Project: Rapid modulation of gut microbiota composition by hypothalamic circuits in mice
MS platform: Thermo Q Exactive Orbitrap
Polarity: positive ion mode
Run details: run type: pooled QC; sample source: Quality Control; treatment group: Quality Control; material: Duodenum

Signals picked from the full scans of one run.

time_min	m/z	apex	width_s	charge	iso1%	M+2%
17.99	172.133	4.5e4	512	-	-	-
17.99	348.070	3.9e4	270	-	-	-
18.04	74.096	1.8e6	19	-	-	-
18.04	302.243	3.0e5	16	-	-	-
18.04	319.197	2.0e5	16	-	-	-
18.04	287.244	1.2e5	13	-	-	-
18.04	90.094	4.9e4	45	-	-	-
18.04	81.064	4.3e4	97	-	-	-
18.04	160.108	4.0e4	26	-	-	-
18.04	95.063	3.8e4	32	-	-	-
18.04	152.124	3.8e4	19	-	-	-
18.10	150.058	1.3e6	29	-	-	-
18.10	349.208	5.3e5	13	-	-	-
18.10	275.171	1.7e5	13	-	-	-
18.10	298.148	1.3e5	13	-	-	-
18.10	371.190	9.4e4	13	-	-	-
18.10	333.188	9.0e4	26	-	-	-
18.10	144.618	8.4e4	16	-	-	-
18.10	257.124	5.6e4	16	-	-	-
18.10	345.078	5.5e4	64	-	-	-
18.10	250.122	5.3e4	16	-	-	-
18.15	170.165	7.6e5	16	-	-	-
18.15	232.140	4.1e5	13	-	-	-
18.15	199.143	1.2e5	16	-	-	-
18.20	305.182	2.0e5	13	-	-	-
18.20	202.191	9.6e4	16	-	-	-
18.20	332.192	6.6e4	22	-	-	-
18.20	327.163	3.8e4	19	-	-	-
18.31	218.150	1.6e6	16	1	7	-
18.31	240.132	1.8e5	13	-	-	-
18.31	289.187	9.1e4	13	-	-	-
18.31	347.203	7.7e4	19	-	-	-
18.31	181.072	6.1e4	106	-	-	-
18.31	406.295	3.8e4	132	-	-	-
18.36	289.162	3.0e5	13	-	-	-
18.36	81.042	9.4e4	61	-	-	-
18.36	105.070	7.0e4	180	-	-	-
18.36	231.170	7.0e4	45	-	-	-
18.36	123.099	6.5e4	51	-	-	-
18.36	150.091	4.5e4	106	-	-	-
18.36	170.081	4.2e4	110	-	-	-
18.36	114.078	3.9e4	35	-	-	-
18.36	137.107	3.8e4	126	-	-	-
18.42	270.142	3.4e5	16	-	-	-
18.42	114.062	3.3e5	109	-	-	-
18.42	303.177	2.6e5	13	-	-	-
18.42	572.242	1.1e5	16	-	-	-
18.42	85.076	5.7e4	19	-	-	-
18.47	161.128	1.6e6	16	1	7	-
18.47	139.098	3.1e5	22	-	-	-
18.47	144.102	2.9e5	32	-	-	-
18.47	291.185	2.2e5	16	-	-	-
18.52	204.134	4.5e5	16	-	-	-
18.52	122.071	5.7e4	45	-	-	-
18.58	262.151	1.5e6	16	-	-	-
18.58	284.133	1.5e5	13	-	-	-
18.58	346.208	7.7e4	10	-	-	-
18.58	186.087	4.1e4	228	-	-	-
18.63	246.156	5.2e5	13	-	-	-
18.68	124.100	1.7e6	13	-	-	-
18.68	86.096	1.3e6	13	-	-	-
18.68	156.072	7.9e5	16	-	-	-
18.68	94.062	7.7e5	13	-	-	-
18.68	176.113	6.7e5	22	-	-	-
18.68	70.065	3.8e5	22	-	-	-
18.68	133.032	3.5e5	13	-	-	-
18.68	91.052	2.4e5	13	-	-	-
18.68	152.054	2.1e5	16	-	-	-
18.68	131.081	2.0e5	19	-	-	-
18.68	138.116	2.0e5	13	-	-	-
18.68	87.044	1.4e5	19	-	-	-
18.68	79.043	1.4e5	13	-	-	-
18.68	114.033	1.3e5	22	-	-	-
18.68	114.055	1.1e5	93	-	-	-
18.68	117.066	1.1e5	26	-	-	-
18.68	121.084	1.0e5	29	-	-	-
18.68	129.105	9.3e4	32	-	-	-
18.68	341.156	8.3e4	16	-	-	-
18.68	136.043	6.8e4	26	-	-	-
18.68	121.081	6.2e4	13	-	-	-
18.68	103.054	4.5e4	29	-	-	-
18.74	74.060	1.3e6	113	-	-	-
18.74	218.150	6.5e5	13	-	-	-
18.74	206.152	4.3e5	23	2	25	-
18.74	83.058	3.4e5	55	-	-	-
18.74	261.155	2.9e5	16	-	-	-
18.74	142.948	9.2e4	180	-	-	-
18.74	335.192	6.7e4	13	-	-	-
18.74	314.145	6.5e4	26	-	-	-
18.74	156.065	4.6e4	113	-	-	-
18.74	230.211	3.9e4	380	-	-	-
18.74	132.098	3.8e4	32	-	-	-
18.79	114.063	2.7e5	48	-	-	-
18.79	275.171	2.4e5	16	-	-	-
18.79	610.540	1.1e5	235	-	-	-
18.79	214.119	4.2e4	100	-	-	-
18.84	130.159	8.4e5	26	-	-	-
18.84	175.144	1.1e5	16	-	-	-
18.84	526.361	6.8e4	23	2	52	-
18.84	629.263	5.7e4	16	-	-	-
18.84	291.166	5.6e4	13	-	-	-
18.84	173.043	3.8e4	113	-	-	-
18.90	234.145	8.5e5	13	1	12	-
18.90	79.029	4.6e5	486	-	-	-
18.95	256.126	1.6e5	13	-	-	-
18.95	130.134	1.2e5	13	-	-	-
18.95	83.040	1.2e5	58	-	-	-
19.11	156.150	1.9e5	16	-	-	-
19.11	83.081	1.2e5	48	-	-	-
19.11	65.019	1.0e5	640	-	-	-
19.11	92.037	4.2e4	61	-	-	-
19.17	150.058	1.5e6	19	-	-	-
19.17	88.076	9.2e5	350	-	-	-
19.17	116.107	1.2e5	170	-	-	-
19.17	114.034	1.0e5	55	-	-	-
19.17	109.076	9.6e4	16	-	-	-
19.17	156.113	4.9e4	26	-	-	-
19.22	395.715	6.6e4	23	-	-	-
19.44	114.034	1.1e5	19	-	-	-
19.49	139.119	1.5e6	13	-	-	-
19.49	150.058	1.5e6	42	-	-	-
19.49	124.100	9.4e5	13	-	-	-
19.49	91.058	6.4e5	13	-	-	-
19.49	119.090	5.6e5	13	-	-	-
19.49	114.062	3.2e5	68	-	-	-
19.49	94.062	3.2e5	13	-	-	-
19.49	117.139	5.3e4	29	-	-	-
19.49	73.084	3.8e4	61	-	-	-
19.54	161.165	1.1e5	16	-	-	-
19.54	110.060	1.0e5	16	-	-	-
19.54	121.084	5.1e4	61	-	-	-
19.60	227.925	4.8e4	93	-	-	-
19.60	96.922	4.4e4	87	-	-	-
19.65	192.944	1.7e5	103	-	-	-
19.70	90.977	1.3e5	196	-	-	-
19.70	110.060	1.2e5	19	-	-	-
19.76	88.076	9.2e5	36	-	-	-
19.76	121.974	5.4e4	80	-	-	-
19.76	277.922	4.7e4	71	-	-	-
19.76	267.172	4.1e4	193	-	-	-
19.76	85.076	3.8e4	376	-	-	-
19.81	131.129	1.4e6	16	1	6	-
19.87	141.113	5.2e5	38	-	-	-
19.87	161.128	7.7e4	32	-	-	-
19.87	96.057	4.2e4	260	-	-	-
19.87	82.945	4.0e4	193	-	-	-
19.92	114.101	7.9e4	32	-	-	-
19.97	136.087	8.6e4	16	-	-	-
19.97	134.069	6.2e4	23	-	-	-
20.03	113.084	1.5e5	16	-	-	-
20.03	120.095	4.9e4	122	-	-	-
20.08	188.176	1.3e6	16	1	9	-
20.08	88.076	9.6e5	219	-	-	-
20.08	103.123	2.0e5	16	-	-	-
20.13	69.045	1.6e5	704	-	-	-
20.13	81.042	1.0e5	74	-	-	-
20.13	164.107	4.7e4	454	-	-	-
20.19	144.982	1.2e6	177	-	-	-
20.24	110.060	1.0e5	26	-	-	-
20.24	115.073	4.9e4	54	-	-	-
20.24	636.554	4.6e4	289	-	-	-
20.24	639.574	4.3e4	347	-	-	-
20.29	114.063	2.6e5	67	-	-	-
20.35	181.988	9.9e4	42	-	-	-
20.35	81.047	8.8e4	100	-	-	-
20.35	83.041	7.6e4	19	-	-	-
20.35	662.571	5.8e4	115	-	-	-
20.35	174.160	5.2e4	19	-	-	-
20.35	114.035	5.1e4	19	-	-	-
20.40	150.058	1.2e6	51	-	-	-
20.40	79.990	6.2e5	74	-	-	-
20.40	159.149	2.5e5	16	-	-	-
20.40	193.974	2.5e5	45	-	-	-
20.40	83.080	1.4e5	48	-	-	-
20.40	142.097	1.2e5	22	-	-	-
20.40	241.961	7.3e4	54	-	-	-
20.40	312.943	7.0e4	45	-	-	-
20.40	178.123	6.9e4	392	-	-	-
20.40	313.960	5.0e4	38	-	-	-
20.40	244.035	4.3e4	54	-	-	-
20.40	376.341	3.9e4	167	-	-	-
20.45	208.039	4.7e5	38	-	-	-
20.45	102.034	1.8e5	38	-	-	-
20.45	139.018	7.5e4	35	-	-	-
20.45	296.971	6.7e4	35	-	-	-
20.51	181.028	6.8e5	42	1	7	-
20.51	125.986	2.4e5	38	-	-	-
20.51	122.547	1.6e5	32	-	-	-
20.51	171.006	9.2e4	32	-	-	-
20.51	140.001	7.0e4	42	-	-	-
20.51	220.934	6.2e4	64	-	-	-
20.56	184.003	2.8e5	48	-	-	-
20.56	129.139	1.5e5	19	-	-	-
20.56	227.034	1.4e5	35	-	-	-
20.56	186.019	1.0e5	45	-	-	-
20.56	210.964	8.9e4	48	-	-	-
20.56	186.007	7.9e4	45	-	-	-
20.56	203.009	4.8e4	48	-	-	-
20.61	168.016	1.5e5	38	-	-	-
20.61	269.107	8.7e4	167	-	-	-
